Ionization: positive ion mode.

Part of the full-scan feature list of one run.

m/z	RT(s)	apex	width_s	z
100.957	417	3.4e1	10	-
297.079	417	2.4e1	6	-
177.054	418	5.1e1	6	-
142.991	419	4.5e1	10	-
126.963	419	2.6e1	9	-
186.977	420	7.9e1	10	-
141.955	421	7.6e1	4	-
135.927	421	2.8e1	13	-
153.959	421	2.3e1	19	-
186.978	422	7.0e1	4	-
133.930	422	3.0e1	9	-
140.993	423	8.6e1	15	-
139.987	423	7.0e1	40	-
100.959	423	3.1e1	3	-
579.152	423	2.6e1	6	-
149.022	424	3.4e1	10	-
116.962	425	3.2e1	9	-
106.906	425	2.7e1	19	-
147.933	425	9.5e1	13	-
127.966	426	2.5e1	7	-
100.958	428	4.1e1	7	-
158.960	429	8.9e1	14	-
174.953	429	2.6e1	16	-
297.077	430	3.2e1	15	-
112.515	431	2.9e1	15	-
158.000	431	2.8e1	14	-
186.972	431	7.8e1	14	-
133.974	431	5.1e1	11	-
100.955	433	3.3e1	11	-
130.966	433	2.7e1	21	-
177.052	433	5.2e1	13	-
108.961	433	3.2e1	36	-
153.958	433	2.8e1	21	-
142.987	434	4.3e1	19	-
209.114	434	3.6e1	2	-
135.967	435	2.3e1	17	-
111.519	436	3.1e1	7	-
323.125	437	4.9e1	4	-
147.933	437	7.4e1	5	-
158.958	437	7.1e1	6	-
400.142	437	4.5e1	5	-
100.959	437	3.0e1	5	-
158.961	438	9.6e1	70	-
226.175	439	1.0e2	4	-
156.984	439	3.3e1	11	-
125.964	439	6.4e1	89	-
141.958	440	6.2e1	4	-
322.985	440	3.4e1	5	-
133.930	440	3.3e1	17	-
435.105	440	2.6e1	5	-
186.976	442	7.5e1	5	-
135.926	442	2.5e1	14	-
124.962	442	2.4e1	7	-
141.956	443	6.4e1	4	-
177.051	445	5.2e1	21	-
114.954	445	3.3e1	3	-
182.960	445	6.5e1	97	-
110.974	445	2.5e1	2	-
158.000	446	2.5e1	4	-
128.951	446	3.5e1	39	-
112.515	447	3.5e1	3	-
277.235	448	1.0e2	4	-
178.989	448	5.9e1	43	-
185.921	448	2.7e1	17	-
221.173	448	8.7e1	5	-
108.906	448	3.2e1	11	-
100.957	449	4.0e1	16	-
102.091	449	2.7e1	24	-
187.923	450	3.9e1	27	-
147.932	451	9.0e1	35	-
286.954	451	5.2e1	3	-
111.519	451	4.3e1	9	-
220.080	452	8.1e1	4	-
141.957	452	6.9e1	8	-
284.956	452	5.0e1	5	-
101.071	452	2.6e1	24	-
139.986	452	8.4e1	44	-
142.990	452	4.3e1	19	-
174.956	452	2.9e1	19	-
130.965	452	2.3e1	18	-
141.985	453	3.1e1	7	-
126.967	453	2.6e1	15	-
140.993	454	9.7e1	6	-
186.974	454	8.0e1	4	-
126.962	455	2.7e1	4	-
227.122	456	7.7e1	5	1
133.928	457	3.7e1	33	-
119.958	457	3.9e1	31	-
140.990	458	9.1e1	14	-
133.974	458	5.4e1	25	-
102.504	458	2.5e1	4	-
297.078	458	3.7e1	17	-
267.897	459	2.3e1	6	-
186.979	460	6.8e1	3	-
141.956	460	6.2e1	8	-
124.962	460	2.6e1	8	-
243.879	460	2.6e1	7	-
153.959	460	2.5e1	12	-
149.019	461	4.1e1	5	-
111.518	461	3.5e1	6	-
